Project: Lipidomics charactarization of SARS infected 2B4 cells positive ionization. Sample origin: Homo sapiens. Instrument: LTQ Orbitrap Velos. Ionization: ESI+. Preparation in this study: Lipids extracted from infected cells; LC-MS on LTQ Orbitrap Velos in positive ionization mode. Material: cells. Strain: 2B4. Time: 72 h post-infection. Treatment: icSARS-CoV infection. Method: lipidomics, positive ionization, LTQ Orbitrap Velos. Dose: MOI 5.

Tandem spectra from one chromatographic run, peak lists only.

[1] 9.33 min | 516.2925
373.2391;6
379.8079;7
395.1584;6
404.9456;9
411.2514;7
422.0493;7
423.1081;7
453.3011;7
454.3593;7
455.4205;6
456.2840;7
459.2232;7
460.2346;51
463.0167;7
470.3895;16
471.3125;9
472.3041;6
473.2758;12
474.7024;6
480.3498;9
481.2622;36
486.2346;11
488.2331;8
498.2957;100
499.1956;87
504.3555;7
507.4819;57
508.3778;16

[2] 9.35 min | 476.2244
119.0434;13
135.0120;6
265.0862;5
267.1277;3
324.0657;4
339.1346;4
382.1562;13
399.1523;6
420.2202;12
430.1188;3
441.1813;8
458.3297;15
459.1925;100
459.8499;5
467.4374;4

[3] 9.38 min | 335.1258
106.9797;8
132.9978;8
213.0585;4
233.0230;4
241.0391;100
265.1165;9
271.1682;4
289.1516;5
299.1955;5
307.1147;3
316.1725;6
317.1268;32
318.2021;5

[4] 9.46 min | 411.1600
105.0390;3
111.0200;12
132.9831;100
196.1428;5
210.1429;10
211.0224;4
216.1281;3
237.0947;13
243.0736;75
261.0643;25
265.0922;10
267.1194;3
277.1491;9
293.1425;18
305.1010;7
317.0906;22
337.1512;5
355.1409;16
365.1855;4
375.1606;4
383.2419;4
392.2713;3
393.2183;50
394.2471;11

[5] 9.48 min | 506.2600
453.1707;3
469.2256;3
470.2550;5
471.1830;100
488.2667;10
489.2124;23
497.4451;8

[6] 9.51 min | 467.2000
241.0403;7
257.2191;4
258.1616;3
313.0647;4
367.1425;5
393.1678;3
395.1712;5
411.0403;10
421.1082;4
431.2006;5
437.2241;4
439.2362;3
449.2201;100
450.2350;15
458.7068;12

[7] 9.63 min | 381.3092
311.2155;6
328.2549;20
329.2198;14
346.2510;94
347.2341;14
363.2827;76
364.2184;100
364.8386;5

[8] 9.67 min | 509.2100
270.0999;9
300.1356;5
375.1530;3
381.1525;10
395.1746;4
409.2498;6
410.1289;4
411.2423;4
415.0315;3
421.2679;3
424.1108;16
429.1772;3
433.2417;3
449.2456;6
453.1366;33
463.2052;10
465.1933;11
473.2400;10
474.1967;21
479.1534;4
481.2243;19
490.4965;17
491.2692;90
492.1757;100
500.0225;12
500.8786;16

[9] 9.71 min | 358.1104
146.9993;3
148.9792;8
191.0438;10
193.9862;4
269.0805;11
277.0748;11
294.0669;12
295.0689;37
312.0822;100
322.1620;5
323.1212;3
339.2701;4
340.1007;97
341.1252;20
342.0335;3

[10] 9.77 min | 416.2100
91.0317;4
119.0310;100
120.0202;66
127.0609;9
132.9839;6
134.0131;4
199.0250;7
213.0132;10
277.0666;4
278.0617;9
280.1568;3
295.0764;15
296.0578;27
305.0770;53
314.1917;3
360.1197;3
380.1938;5
381.1650;6
398.2141;39
399.1522;42
401.0428;3
407.8835;4

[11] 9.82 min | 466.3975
210.1159;14
227.1703;35
240.1382;20
249.0663;4
257.1765;100
271.1617;3
317.0683;9
355.0525;11
410.1568;4
431.2644;8
448.2667;29
449.2737;73
457.1416;4
457.8792;5

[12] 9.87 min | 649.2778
420.1117;13
512.1647;39
514.2119;24
530.1600;56
531.3148;3
532.2256;17
558.1638;100
576.1530;94
588.2487;12
589.2752;4
613.4433;7
614.2462;34
619.3420;4
620.1789;4
630.5115;6
631.3556;33
632.3140;51
640.0352;4

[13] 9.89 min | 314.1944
149.0308;3
195.0749;33
240.1215;4
241.0829;8
253.1104;4
254.1748;3
258.1163;9
268.1064;12
270.2148;4
272.1770;4
278.2124;6
279.0995;10
286.0763;8
296.1762;100
297.1543;55
311.1398;4

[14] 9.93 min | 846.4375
283.0538;4
397.3358;5
415.1777;100
432.1901;50
503.4021;7
507.2629;3
585.5390;4
586.5750;6
647.6259;4
661.5747;45
727.4795;4
737.4452;4
745.4601;6
759.6058;4
762.2549;5
764.1121;3
783.6501;4
786.5856;8
793.4846;7
803.0602;5
810.5035;4
811.4165;14
827.6450;11
828.4869;27
829.4202;33

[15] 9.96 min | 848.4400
221.9590;12
415.1678;24
416.2389;31
417.1961;30
432.1966;13
433.3113;23
434.2707;23
588.4286;10
621.4420;10
649.5044;58
663.6102;53
715.0491;15
747.5637;44
757.3678;11
761.4660;26
767.2772;13
777.4621;10
785.4496;45
788.6068;14
792.4017;11
795.4553;13
803.4371;11
805.3694;10
812.5917;20
813.4663;62
829.8749;48
830.6006;97
831.3829;100

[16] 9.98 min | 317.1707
197.0865;4
210.9543;3
243.1937;5
253.1227;3
257.2353;4
261.0440;22
271.1223;37
273.1072;5
275.1161;4
279.1295;15
281.1363;10
289.1413;12
298.0813;4
299.1098;100
300.1237;4

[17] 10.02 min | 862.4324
413.2832;6
580.4100;6
602.6240;8
651.6116;19
677.6486;45
678.4821;6
687.5527;6
695.5650;6
768.3029;7
771.4528;7
781.3395;6
791.3703;6
798.8197;6
799.5198;7
802.4542;9
803.2732;6
806.5270;8
809.3441;14
816.4209;7
817.7949;10
818.6070;13
819.3643;9
826.5451;11
827.3441;38
834.5352;7
844.3906;100
845.3262;66
846.3071;8

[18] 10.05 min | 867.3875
437.1708;100
453.2493;9
585.5436;4
832.4626;4
849.3729;18
850.3447;8

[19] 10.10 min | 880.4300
323.2225;4
450.2009;20
483.2768;3
496.4335;3
505.4702;3
525.7587;5
622.4560;4
643.3550;6
665.3151;100
711.4382;3
729.3622;5
746.4761;5
790.4675;4
793.5853;8
820.4413;5
835.2035;3
845.3875;21
862.3046;21
863.3253;27
872.0276;3

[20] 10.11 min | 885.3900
282.9648;20
453.1608;72
454.1488;100
455.1635;84
603.3781;10
624.5807;4
625.5181;58
850.5305;4
867.2849;19
868.3736;6

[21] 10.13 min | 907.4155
282.9457;23
479.0631;3
585.2749;7
625.5504;13
647.5127;100
757.3836;25
773.2780;17
872.3643;4
883.6155;3
889.3923;10
890.4536;5

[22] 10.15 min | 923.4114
387.2937;5
491.2086;5
493.0739;21
494.1823;6
495.1917;6
604.9532;5
627.5413;10
663.4803;46
681.3687;6
737.9776;6
757.9964;6
773.4150;21
775.3569;14
789.3585;5
829.2767;5
861.2363;6
863.5786;10
867.4180;5
877.3897;13
879.5778;21
887.5391;17
888.5049;19
893.5273;7
895.4153;12
905.4084;100
906.4687;33
913.0356;5
914.7305;6

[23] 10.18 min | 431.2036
119.0658;29
133.0344;4
135.0157;83
279.0884;19
280.1441;11
281.1694;16
297.0866;100
311.0999;4
413.1702;45

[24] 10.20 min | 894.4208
453.2240;6
454.2385;9
464.0639;14
561.2638;8
587.3865;6
612.6082;12
633.5260;6
634.5995;13
652.5306;8
709.3787;18
747.2387;7
760.3959;18
774.4470;10
785.3206;10
795.5612;6
831.2277;7
834.5835;12
838.4334;6
841.4293;10
848.4257;6
851.3594;10
858.6353;12
859.4620;57
862.3604;7
865.3685;7
876.3054;81
877.4167;100
888.1716;6

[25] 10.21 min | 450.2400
299.1346;5
383.2401;13
394.0826;8
404.1476;3
415.1847;7
431.2756;6
432.3242;29
433.1836;100

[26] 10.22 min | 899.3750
453.1951;78
469.1187;16
481.2745;10
487.2137;9
601.2881;17
603.2595;18
619.2800;18
639.4686;67
657.4276;14
714.5263;10
724.4232;10
731.3705;9
749.2684;8
751.3045;9
785.2808;9
805.1586;18
806.2393;10
828.3574;8
839.3008;24
853.0693;10
855.0170;13
863.4233;25
864.4649;26
869.4974;19
877.2268;9
881.3976;100
882.4547;55
885.1042;9

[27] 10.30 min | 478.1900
119.0416;75
120.0363;41
121.0206;11
133.0031;7
133.9912;5
223.0705;4
251.0896;15
252.1077;12
253.0982;16
267.1343;6
268.0995;7
269.1119;9
279.0762;9
280.0500;11
281.0645;12
340.1671;5
357.0619;10
358.0888;19
413.1807;5
415.1748;32
430.1770;10
431.2473;6
432.1880;100
443.3083;6
459.3388;4
460.2092;39
461.2119;35
469.7912;6

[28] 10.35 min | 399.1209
119.0244;50
133.0072;9
187.0859;17
195.0442;6
213.0308;13
249.0849;25
265.1969;3
285.1425;6
293.1833;4
297.1069;32
299.1162;20
329.1270;12
339.1983;4
343.0929;5
353.1674;11
355.1805;3
357.1578;5
363.2008;14
369.1119;6
371.1947;6
380.2726;7
381.2026;100
382.1945;9
399.1183;74

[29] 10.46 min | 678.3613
183.9780;18
493.3251;17
627.4691;7
634.4029;3
642.4711;4
643.4186;9
660.2876;25
661.3866;100
678.3666;15

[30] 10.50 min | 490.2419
297.1055;7
376.2234;8
415.2614;8
416.1631;5
417.2369;7
444.1882;7
455.2916;14
472.1952;33
473.2201;100
473.9229;5
481.2314;5
481.8810;4

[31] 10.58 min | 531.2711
119.0327;35
133.0039;31
151.0525;4
157.0654;5
187.0437;3
199.0657;4
217.0356;5
235.1177;69
237.1138;9
243.0613;31
247.1591;5
261.0737;12
277.1442;4
279.0883;16
295.0723;5
307.0780;75
397.1814;56
411.1557;100

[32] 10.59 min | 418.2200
91.0872;4
119.0616;99
120.0741;100
121.0708;32
122.0510;5
127.0122;6
128.0030;4
129.0120;5
133.0675;4
134.0400;5
278.0811;3
279.1101;7
280.1075;8
281.1509;3
296.1204;7
297.1383;25
298.1171;25

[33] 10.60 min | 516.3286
138.0613;8
367.3394;7
375.3773;9
380.3354;3
382.1047;21
397.2421;4
410.3164;4
415.1448;21
416.1450;6
417.2733;7
418.3899;3
423.3434;3
425.3379;3
444.8304;5
453.2107;6
455.4169;5
456.3179;3
460.2467;12
461.2114;4
470.3871;11
472.2770;5
473.3954;3
481.3280;26
485.8438;4
486.4632;9
488.3273;5
498.2303;45
499.2579;100

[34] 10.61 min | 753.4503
233.0527;33
279.1988;23
293.1430;39
338.2889;6
339.2098;100
391.3067;6
392.3975;3
437.1978;12
460.4772;3
561.2461;4
601.3127;3
603.4328;3
620.2711;6
638.3238;3
693.4078;64
695.2754;5
697.3442;5
707.4512;6
709.3354;7
710.5458;6
718.3811;11
723.4354;7
725.3960;5
735.4005;47
736.4387;57

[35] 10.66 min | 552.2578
119.9972;14
138.0054;50
415.2032;11
516.2449;13
534.2369;100
535.2796;9

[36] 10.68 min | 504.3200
415.1758;33
416.1911;4
417.2596;5
419.2047;10
430.2356;3
458.1985;3
459.3603;10
460.2755;3
469.2393;28
486.2909;23
487.2571;100

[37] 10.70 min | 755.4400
279.2245;6
293.2236;10
295.1945;6
339.3605;14
340.1836;16
341.2007;20
397.4701;5
437.2590;9
529.3389;6
541.7612;9
614.6061;7
618.4819;6
621.4884;7
624.0040;6
656.5097;6
661.0082;6
678.5333;7
693.6489;6
695.4324;18
696.4210;9
709.4901;12
711.3983;13
712.4569;6
719.4493;7
720.3709;29
737.3461;100
738.4021;77
755.4401;95

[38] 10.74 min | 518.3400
207.9173;4
263.1942;3
309.1671;4
371.1404;6
377.3028;9
402.1575;3
415.1906;15
424.1417;3
425.2235;3
455.2307;5
458.2331;6
459.2322;3
462.1652;7
472.2902;11
474.2468;4
475.2708;5
476.2671;3
482.2392;9
483.2481;92
488.2856;4
500.2482;60
501.2211;100
501.9901;4
509.9917;7
513.2012;4

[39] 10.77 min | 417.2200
91.0514;4
119.0545;100
120.0450;71
121.0265;19
126.9894;8
127.9821;4
133.0103;5
134.0076;3
278.0646;5
279.0767;8
295.0920;5
296.0702;18
297.0682;25
399.1669;3

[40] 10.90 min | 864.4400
301.2385;7
371.2806;7
540.5012;7
579.8165;6
604.5935;8
630.1890;6
649.1481;6
653.5474;100
665.7460;7
676.1968;5
679.5931;82
687.1578;5
731.2719;6
758.2825;7
759.4745;6
763.5928;8
766.7036;11
773.1174;10
804.3880;13
808.4102;16
818.3099;9
820.3864;16
828.7354;5
829.4953;32
830.2572;5
836.4167;7
846.4561;80
847.5588;97

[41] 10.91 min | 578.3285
209.0272;3
265.1939;3
393.1783;6
543.2559;100
543.9229;4
561.2822;15

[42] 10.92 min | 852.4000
437.1772;96
438.1693;100
653.5419;15
667.5742;4
834.5607;4
852.4060;4

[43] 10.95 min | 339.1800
133.0042;16
161.0153;14
165.0251;16
179.0899;4
189.0305;7
221.0354;9
247.1805;3
255.0661;4
265.1801;7
269.0945;4
279.1163;28
283.0814;78
293.1590;22
295.1494;3
297.1115;30
303.2099;11
311.1865;5
320.1758;7
321.1469;100
322.2165;7

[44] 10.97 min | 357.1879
119.0398;6
126.0401;12
133.0129;4
161.0386;4
167.0334;4
177.1148;5
184.0659;87
195.0714;83
213.0537;100
223.0392;21
225.0554;3
238.0656;16
240.1262;5
241.0503;8
251.0397;5
266.0540;83
284.0411;12
297.1615;4
301.0873;7
311.1092;5
321.1463;5
322.0982;7
339.1628;32
340.1535;5

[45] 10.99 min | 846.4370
279.2264;4
397.8463;4
415.2307;76
416.2047;3
432.2214;100
503.2153;6
585.4930;3
661.8569;4
786.1688;5
790.6425;4
811.2828;8
828.4456;4

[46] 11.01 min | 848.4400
283.0493;13
415.2307;36
416.2181;100
417.2520;61
432.3613;64
433.3336;88
434.2295;83
493.5097;14
535.5911;10
553.4132;12
569.4510;12
649.5386;25
661.1553;13
663.5412;10
728.3193;15
729.2586;12
747.4904;90
748.4102;15
749.3695;14
767.1617;9
785.3916;9
788.3326;22
803.3647;24
808.0975;26
813.3769;55
820.4125;21
830.5671;85
831.4432;61

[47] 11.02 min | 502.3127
361.1740;4
373.1356;9
415.1936;15
428.3102;5
429.1586;14
467.2044;7
472.3506;3
484.1544;21
485.2517;100
493.5072;4

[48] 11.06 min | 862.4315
184.0389;11
236.0781;18
448.1909;15
449.0793;12
547.4423;17
593.4561;17
630.5143;15
632.4938;17
635.3342;28
651.5654;61
655.7515;28
677.5925;91
695.4578;18
697.3737;17
723.3956;12
728.5455;21
748.5206;19
755.3597;15
764.8109;23
773.3566;14
775.6836;18
816.3372;19
819.0661;20
826.2645;18
827.4338;100
830.4351;17
844.3789;22
845.4901;72

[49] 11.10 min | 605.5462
135.0291;4
137.0237;2
149.0536;2
151.0872;3
153.0539;1
163.0598;2
165.1004;2
247.1855;7
249.2009;3
265.2014;38
266.1678;2
267.1902;15
321.2298;8
323.2063;2
341.2765;2
363.2461;1
461.2231;1
462.2101;3
491.1113;2
493.2285;3
494.2452;13
531.5220;7
549.4799;2
570.3157;2
575.3269;1
587.3392;8
588.3547;20
605.5409;100

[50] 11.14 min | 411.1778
110.9979;10
133.0025;100
243.0457;31
261.0439;31
277.0480;7
375.2629;12
376.2620;4
392.3002;23
393.2402;34
394.2357;6

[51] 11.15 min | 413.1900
110.9727;3
119.0231;26
128.9938;15
132.9948;26
134.0441;4
173.0165;7
199.0525;10
215.0081;7
227.0237;6
245.0481;14
261.0562;5
263.0622;16
279.0743;100
395.1817;40
